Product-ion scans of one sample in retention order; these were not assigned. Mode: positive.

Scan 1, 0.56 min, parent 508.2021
166.0860	100%
120.0811	79%
167.0920	11%
207.0632	10%
121.0851	7%
149.0600	7%
131.0493	4%
183.0679	4%
175.0381	3%
207.0293	3%
225.0764	3%
196.0061	2%
223.0023	2%

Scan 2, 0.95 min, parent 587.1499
188.0709	100%
205.0965	34%
383.0619	30%
207.0286	17%
189.0735	14%
146.0591	10%
384.0641	7%
206.1006	6%
208.0321	3%
159.0934	3%

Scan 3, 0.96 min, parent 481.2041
319.1523	100%
277.1296	78%
302.1258	20%
320.1516	19%
188.0705	16%
481.2062	14%
278.1325	13%
205.1000	6%
259.1163	6%
284.1122	5%
189.0746	4%
301.1461	3%
303.1261	3%
233.1354	3%
130.0618	2%
179.0513	2%

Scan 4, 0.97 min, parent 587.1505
188.0708	100%
205.0976	31%
383.0623	26%
207.0280	20%
189.0735	15%
384.0632	7%
146.0600	7%
206.1003	6%
208.0359	4%
205.0663	3%
159.0940	3%

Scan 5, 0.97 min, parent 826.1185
622.0284	100%
188.0708	26%
623.0322	16%
205.0970	14%
189.0743	4%

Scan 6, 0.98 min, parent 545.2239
188.0704	100%
341.1334	51%
323.1238	29%
205.0976	24%
207.0771	23%
189.0733	22%
146.0616	12%
342.1376	11%
208.0803	7%
324.1242	7%
144.0821	5%
169.1341	4%
191.0807	4%
159.0887	4%
286.1821	4%
207.0401	4%
231.1010	3%
206.1000	3%
197.1302	3%
305.1121	3%
118.0648	3%
132.0777	2%

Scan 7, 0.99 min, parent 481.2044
319.1512	100%
277.1287	78%
302.1242	34%
320.1535	23%
481.2041	14%
188.0700	12%
278.1298	9%
259.1188	8%
146.0590	5%
303.1270	5%
301.1394	5%
321.1569	4%
205.0961	3%
284.1144	3%
279.1347	3%
189.0723	3%

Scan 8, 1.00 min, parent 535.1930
188.0704	100%
205.0973	27%
189.0730	11%
146.0602	10%
159.0910	5%
206.1005	4%
353.0834	2%
132.0813	2%
170.0609	2%

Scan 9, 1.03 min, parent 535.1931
188.0709	100%
205.0971	18%
189.0740	13%
146.0599	11%
159.0916	6%
353.0835	5%
206.1028	4%
185.0438	4%
144.0833	3%
354.0863	2%

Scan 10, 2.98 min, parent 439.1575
439.1569	100%
191.0807	12%
156.0756	12%
146.0619	11%
202.0546	11%
104.0516	10%
129.1022	10%
185.0412	8%
353.1727	7%
110.0750	7%
277.1057	6%
269.1181	5%
305.1135	5%
174.0548	5%
343.6531	5%
374.1302	5%
170.0446	5%
201.0397	5%
230.1440	4%

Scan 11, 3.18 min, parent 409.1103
323.1981	100%
230.1364	52%
212.1273	34%
164.1071	26%
120.0799	20%
210.1136	18%
185.0425	15%
182.0823	15%
191.0811	14%
196.1339	13%
323.1076	11%
325.2128	11%
86.0996	10%

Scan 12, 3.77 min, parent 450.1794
183.0836	100%
166.1221	50%
181.0688	22%
224.1089	14%
151.0572	11%
228.1036	10%
184.0890	10%
139.0200	10%
164.1067	10%
202.0899	8%
167.1273	6%
179.0532	6%
432.1694	6%
270.1165	5%
270.0930	4%
119.0863	4%
268.1027	4%
430.1528	4%
154.0334	4%
286.1160	4%
275.0788	3%
151.0195	3%

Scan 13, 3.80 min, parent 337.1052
146.0603	100%
120.0804	50%
189.0393	49%
161.0457	20%
130.0878	17%
127.0569	16%
171.0307	11%
84.0836	10%
177.1034	10%
116.0719	9%
101.0433	9%
191.0339	8%
272.1147	8%
121.0836	7%
128.0508	7%
147.0639	6%
174.0535	6%
147.1098	5%
335.1442	5%
106.0781	4%
132.0479	4%

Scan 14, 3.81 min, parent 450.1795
287.1253	100%
288.1292	19%
181.0688	14%
166.1231	12%
450.1838	12%
183.0832	8%
289.1430	8%
165.0880	7%
286.1088	7%
139.0193	5%
163.0423	4%
270.1168	4%
151.0223	3%
287.0434	3%
228.1019	3%
164.1087	3%
202.0913	3%
207.1012	3%
166.0907	3%
182.0734	3%

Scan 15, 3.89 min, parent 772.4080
372.2144	100%
373.2161	31%
197.1258	25%
401.2032	25%
169.1340	23%
284.1231	23%
302.1399	21%
275.1625	15%
213.0875	14%
772.4081	10%
198.1338	9%
355.1929	8%
374.2179	8%
176.0931	7%
769.3500	7%
382.0914	6%
165.0907	6%
276.1602	5%
385.1499	5%

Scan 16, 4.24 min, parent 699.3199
699.3199	100%
521.2744	21%
519.2574	13%
522.2759	9%
697.3049	5%
520.2610	4%
300.0782	3%
268.1143	3%
423.2328	3%
299.0769	2%
358.1457	2%
299.2003	2%
137.0593	2%
537.2594	2%
516.2504	2%
523.2745	2%
203.0530	1%
107.0879	1%

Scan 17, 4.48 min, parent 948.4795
948.4786	100%
468.2074	56%
469.2105	13%
450.1969	10%
466.1924	9%
914.3428	5%
306.1530	5%
791.2810	4%
84.0824	4%
946.3741	3%
144.1006	3%
915.3527	3%
470.2121	3%
189.1643	3%
792.2769	2%
451.2035	2%
786.4277	2%
241.0663	2%
288.1418	2%
259.0828	1%
187.1491	1%
930.4747	1%

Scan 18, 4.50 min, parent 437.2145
275.1605	100%
437.2144	89%
185.0430	50%
276.1636	23%
273.1459	14%
309.1388	8%
186.0517	6%
310.1428	5%
435.1964	5%
327.1490	5%
185.0163	5%
120.0777	5%
136.0770	4%
291.1239	4%

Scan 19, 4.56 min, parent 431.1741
279.0384	100%
237.0265	34%
219.0170	21%
261.0303	17%
121.0991	16%
321.0518	12%
177.0113	10%
255.0380	8%
280.0416	8%
159.1161	8%
133.1018	7%
185.0433	7%
119.0833	7%
191.0383	7%
161.0311	6%
149.1305	6%
158.9974	6%
189.0056	5%
201.0092	5%
200.0473	5%
281.0422	5%
189.1650	5%

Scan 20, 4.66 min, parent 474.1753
279.0387	100%
237.0279	39%
219.0179	20%
261.0272	19%
321.0492	14%
280.0397	12%
255.0376	9%
389.0352	8%
121.1015	7%
189.1629	7%
255.2110	5%
201.0048	5%
187.1479	4%
149.1330	4%
297.0491	4%
283.2101	4%
127.0381	4%
107.0857	4%
335.0627	4%
159.1145	3%
161.1326	3%
194.9995	3%

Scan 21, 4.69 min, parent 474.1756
279.0387	100%
237.0285	37%
219.0177	26%
261.0279	23%
321.0499	14%
201.0078	11%
255.0387	9%
280.0433	8%
389.0387	8%
121.1007	6%
189.1632	6%
335.0644	4%
161.1334	4%
149.1332	4%
262.0311	3%
297.0475	3%
238.0323	3%
147.1167	3%
307.0338	3%
159.1162	3%
119.0862	3%
213.0080	3%

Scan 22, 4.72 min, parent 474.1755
279.0391	100%
237.0280	37%
219.0176	23%
261.0287	19%
321.0486	10%
280.0408	9%
389.0394	9%
255.0404	8%
201.0076	7%
121.1019	7%
189.1628	6%
147.1171	5%
297.0490	4%
145.1018	4%
159.1185	4%
109.0291	4%
177.0066	4%
335.0666	4%
347.0296	4%
307.0324	3%
161.1329	3%
109.1011	3%

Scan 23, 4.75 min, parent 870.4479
870.4487	100%
442.3320	90%
124.1122	68%
443.3358	29%
460.3432	25%
444.3452	11%
283.2052	10%
461.3471	7%
445.2588	7%
125.1148	6%
238.1439	5%
127.0388	4%
145.0494	4%
424.3223	4%
255.2116	4%
231.0488	3%
374.2692	3%
445.3481	3%
189.1629	3%
96.0809	3%
121.1016	3%
161.1327	3%

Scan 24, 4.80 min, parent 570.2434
279.0386	100%
393.0682	28%
261.0281	15%
237.0262	14%
145.0485	13%
489.2487	11%
127.0399	11%
219.0189	10%
483.0974	10%
405.0724	9%
467.1066	9%
321.0544	8%
570.2446	8%
280.0489	7%
85.0308	7%
333.0471	7%
231.0421	6%
121.1029	6%
107.0882	6%
109.0296	6%
375.0881	6%
399.1797	6%

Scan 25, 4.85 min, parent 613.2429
279.0384	100%
321.0492	31%
389.0399	25%
261.0276	18%
335.0659	15%
237.0279	13%
467.0712	12%
85.0292	11%
280.0424	11%
219.0179	10%
489.2552	10%
407.0500	9%
271.2413	8%
347.0271	6%
129.0557	6%
145.0495	5%
322.0516	5%
161.1321	4%
363.0611	4%
593.2981	4%
297.0472	4%
201.0090	4%

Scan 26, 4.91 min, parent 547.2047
279.0385	100%
321.0478	27%
237.0278	22%
219.0180	19%
389.0376	18%
261.0294	18%
85.0301	15%
127.0380	15%
363.0610	14%
280.0432	12%
145.0489	10%
381.0699	9%
177.0079	9%
191.0378	9%
121.1004	8%
201.0100	7%
335.0627	7%
297.0498	7%
245.0333	7%
203.0224	6%
303.2307	6%
345.0505	6%

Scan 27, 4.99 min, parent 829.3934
250.1551	100%
829.3919	41%
251.1582	16%
356.1970	15%
338.1862	14%
310.1915	11%
723.3502	7%
146.0600	6%
474.2031	6%
293.1286	6%
312.2069	5%
120.0813	4%
357.1997	4%
724.3524	3%
339.1895	3%
311.1953	3%
309.1240	2%
355.1288	2%
811.3813	2%
137.0715	2%
222.1605	2%

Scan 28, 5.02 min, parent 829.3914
250.1551	100%
829.3919	37%
251.1586	13%
338.1874	13%
356.1970	12%
310.1908	11%
723.3508	8%
146.0594	7%
293.1283	6%
474.2040	5%
312.2061	4%
120.0817	4%
339.1898	4%
724.3530	3%
357.2028	3%
222.1609	3%
429.1822	2%
309.1239	2%
355.1294	2%
311.1964	2%
137.0714	2%

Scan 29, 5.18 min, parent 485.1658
177.0552	100%
145.0276	37%
178.0586	10%
85.0282	8%
145.0536	7%
146.0339	6%
117.0321	6%
127.0410	5%
149.0598	5%

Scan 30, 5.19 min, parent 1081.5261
177.0547	100%
305.1018	35%
323.1119	19%
485.1689	16%
178.0578	13%
306.1049	9%
287.0908	8%
243.1024	4%
631.2186	4%
305.0583	3%
85.0305	3%
793.3779	3%
145.0305	2%
288.0905	2%
339.1056	2%
145.0493	2%
129.0531	2%
375.0960	2%
486.1600	2%
271.2408	2%
293.1252	2%

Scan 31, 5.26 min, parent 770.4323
468.2067	100%
770.4337	56%
469.2092	20%
450.1968	16%
177.0561	16%
144.1002	15%
84.0822	12%
149.1322	12%
466.1865	12%
306.1566	10%
279.0408	9%
135.1203	9%
121.1030	8%
470.2113	7%
305.1010	7%
371.0266	7%
451.2033	7%
389.0392	6%
321.0504	5%
303.2303	5%
93.0684	5%
323.1148	5%

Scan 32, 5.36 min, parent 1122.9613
520.1208	100%
1122.9558	94%
520.6194	31%
519.1068	27%
439.0940	16%
389.0397	15%
519.6115	13%
145.0488	10%
129.0544	9%
521.1199	9%
189.1643	6%
449.0627	6%
85.0293	5%
371.0284	5%
358.0630	4%
637.0898	4%
133.0999	4%
429.2688	4%
147.1178	4%
135.1166	4%
431.0473	4%
473.0578	4%

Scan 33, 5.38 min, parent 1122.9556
520.1169	100%
1122.9570	80%
520.6185	35%
519.1063	27%
389.0396	16%
439.0910	15%
521.1181	12%
519.6151	11%
127.0389	7%
593.1010	7%
215.1785	5%
511.1157	5%
371.0267	5%
129.0557	5%
522.1184	4%
429.2626	4%
431.0485	4%
551.1028	4%
189.1632	4%
449.0621	4%
145.0497	3%
521.6143	3%

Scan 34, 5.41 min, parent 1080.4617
1077.4476	100%
1078.4576	61%
1080.4568	34%
649.3340	34%
177.0552	30%
451.1071	27%
785.3810	22%
1033.4583	18%
614.3184	15%
449.0863	14%
651.3439	13%
785.8784	13%
485.1663	11%
305.1017	11%
405.1035	10%
477.1124	9%
323.1160	8%
407.1125	8%
178.0536	8%
910.4103	8%
909.9067	8%
389.0358	8%

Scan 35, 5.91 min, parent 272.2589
272.2568	100%
104.0710	24%
254.2531	12%
109.1016	6%
215.1766	5%

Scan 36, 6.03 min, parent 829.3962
146.0597	100%
291.1126	76%
619.2542	52%
355.1286	35%
293.1270	27%
309.1234	26%
474.2040	25%
620.2573	23%
500.1800	23%
292.1162	19%
120.0817	15%
270.1139	13%
265.1352	12%
429.1834	10%
147.0632	10%
501.1859	10%
417.1808	9%
282.1097	9%
217.1328	8%
310.1268	8%
211.1421	7%
602.2333	7%

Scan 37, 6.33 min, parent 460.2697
119.0862	100%
135.0802	77%
107.0847	12%
120.0903	11%
136.0843	8%
129.0523	8%
281.1438	5%
91.0530	4%
415.2213	4%

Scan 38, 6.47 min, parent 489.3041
489.3030	100%
487.3211	18%
311.1276	4%

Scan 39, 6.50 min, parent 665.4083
665.4082	100%
622.0299	19%
623.0336	3%
199.1732	2%

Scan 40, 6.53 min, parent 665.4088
665.4080	100%
622.0321	16%
199.1698	2%
353.0831	2%

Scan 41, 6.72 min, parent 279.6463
184.0733	100%
124.9996	73%
240.1000	30%
216.9786	28%
86.0973	25%
198.9692	20%
136.9324	19%
181.0243	18%
228.9775	17%
162.9471	15%
172.9517	15%
131.0032	14%
154.9431	13%
104.1056	13%
190.9610	12%
112.9893	12%
180.9580	9%
128.9879	8%
149.0202	6%

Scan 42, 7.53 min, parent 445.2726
443.2991	100%
183.0406	13%
155.0121	12%
98.9844	7%
443.2336	3%

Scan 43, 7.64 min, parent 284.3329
284.3318	100%
180.0821	11%
147.5347	5%

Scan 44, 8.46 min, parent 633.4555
633.4565	100%
633.3697	4%
633.5952	2%

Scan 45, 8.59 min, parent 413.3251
413.3248	100%
337.2071	22%
339.2195	8%
319.1925	5%
357.2374	4%

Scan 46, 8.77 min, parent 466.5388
466.5344	100%
341.3055	37%
155.0103	11%
183.0419	10%
127.0130	8%
342.3038	7%
98.9836	6%
201.0542	5%
464.3109	4%

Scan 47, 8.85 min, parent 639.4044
639.4026	100%
581.3616	33%
582.3622	16%
513.3524	8%
547.3384	5%
637.3928	5%
475.2827	5%
621.3939	4%
514.3597	4%
581.2353	3%
583.3743	3%
489.2950	3%
533.3173	3%
534.3259	2%
476.2780	2%
548.3519	2%
490.3033	2%
95.0869	2%
149.0004	2%

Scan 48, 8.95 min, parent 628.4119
628.4108	100%
625.4167	21%
625.0361	6%
626.4258	5%
133.0811	5%

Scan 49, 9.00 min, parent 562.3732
562.3695	100%
560.1342	6%
559.4161	4%
133.1009	4%
559.8476	3%

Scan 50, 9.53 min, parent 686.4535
686.4478	100%
508.4747	8%
505.3239	6%
683.3917	5%
262.2491	5%

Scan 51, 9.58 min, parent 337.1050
298.3110	100%
337.1052	14%
299.3102	9%

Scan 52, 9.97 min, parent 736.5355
736.5341	100%
184.0735	17%
554.5152	5%
282.2788	3%
572.5236	2%
555.5177	2%
734.5719	2%
185.0766	2%
300.2895	1%
482.3113	1%
536.5028	1%
117.0920	1%
108.0861	1%
264.2713	1%
115.0756	1%
573.5301	1%
124.9998	1%
175.1349	1%
272.2602	1%
283.2799	1%
157.1232	1%
556.4702	1%

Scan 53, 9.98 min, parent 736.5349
736.5339	100%
184.0733	26%
554.5182	4%
734.5718	2%
572.5290	2%
185.0763	2%
282.2804	2%
175.1354	1%
549.4886	1%
482.3072	1%
536.5039	1%
573.5337	1%
117.0935	1%
599.5031	1%
592.5421	1%
551.4962	1%
320.2569	1%
537.5061	1%
233.1762	1%
272.2584	1%
265.2567	1%
306.2816	1%

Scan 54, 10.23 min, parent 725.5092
184.0735	100%
148.9976	79%
725.5092	52%
599.5016	43%
577.5209	28%
600.5005	19%
603.5267	18%
723.4941	16%
262.2541	16%
601.5197	12%
597.4816	11%
723.6044	10%
578.5274	9%
530.4935	8%
575.5029	7%
137.1327	7%
548.5044	6%
576.5065	6%
250.2561	6%
469.2693	6%
598.4926	6%
167.0085	6%

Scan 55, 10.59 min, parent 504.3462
501.3404	100%
502.3807	99%
368.3482	92%

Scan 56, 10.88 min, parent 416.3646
151.0751	100%
150.0681	52%
416.3682	40%
191.1084	29%
152.0797	13%
177.0905	6%
163.0754	6%
122.0728	5%
123.0780	4%
164.0775	3%
205.1211	3%
153.0796	3%
173.0956	3%
135.0784	2%
178.0940	2%
149.0946	2%
192.1116	2%

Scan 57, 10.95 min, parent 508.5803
508.5816	100%
282.2732	3%
506.5780	3%
256.3022	2%
492.5509	2%
504.3466	2%
505.5234	2%

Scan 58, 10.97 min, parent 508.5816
508.5829	100%
254.2818	4%
184.0721	4%
505.3382	3%
492.5506	2%

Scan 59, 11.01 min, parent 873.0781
873.0789	100%
475.2864	4%
707.4560	3%
533.3354	3%
649.4142	3%
591.3793	3%
184.0757	3%
417.2492	2%
200.1222	2%
533.2798	2%
593.2798	2%
87.0465	2%
823.5377	2%
534.3411	2%
870.5977	2%
504.3366	2%
261.1820	2%
575.5093	2%
359.2073	1%
592.3720	1%
870.1015	1%
99.0776	1%

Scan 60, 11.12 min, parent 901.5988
901.5965	100%
649.4113	5%
475.2854	5%
899.6208	4%
707.4586	4%
591.3578	4%
533.3257	4%
87.0448	4%
417.2464	4%
765.5135	4%
640.5826	3%
823.5376	3%
117.0929	2%
899.1238	2%
203.1278	2%
200.1182	2%
881.5724	2%
157.1205	2%
622.5778	2%
708.4613	2%
824.5504	2%
766.4860	1%

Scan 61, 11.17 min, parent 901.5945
901.5974	100%
475.2890	4%
899.1213	3%
707.4571	3%
591.3739	3%
765.4965	3%
649.4084	3%
99.0817	3%
200.1193	3%
417.2424	3%
899.6271	2%
87.0468	2%
533.3265	2%
175.1302	2%
881.5702	2%
878.5826	2%
157.1227	2%
287.1816	2%
823.5408	2%
203.1286	2%
650.4150	1%
341.1928	1%

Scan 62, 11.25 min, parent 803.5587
803.5651	100%
637.4822	37%
146.9823	16%
638.4846	14%
749.5135	9%
800.4856	9%
519.2909	9%
603.5318	8%
619.4702	7%
184.0749	6%
625.5165	6%
799.4742	5%
525.3522	5%
101.0720	4%
639.4883	4%
575.5055	4%
801.4817	3%
801.5516	3%
620.4716	3%

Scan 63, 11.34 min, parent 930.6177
930.6193	100%
649.4193	5%
533.3354	4%
591.3702	4%
928.1396	4%
475.2875	4%
707.4572	3%
417.2407	3%
823.5334	3%
881.5677	2%
708.4551	2%
765.5062	2%
928.6471	2%
824.5414	2%
99.0819	2%
87.0448	2%
766.4977	2%
200.1213	2%
908.1277	1%
359.2052	1%
534.3372	1%

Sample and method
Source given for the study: food metagenome
Acquired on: maXis
Material: red bell pepper
Method: dilution 1x
Dataset: GFOP - subsets - Qemistree
Keywords: food, global foodomics
Repository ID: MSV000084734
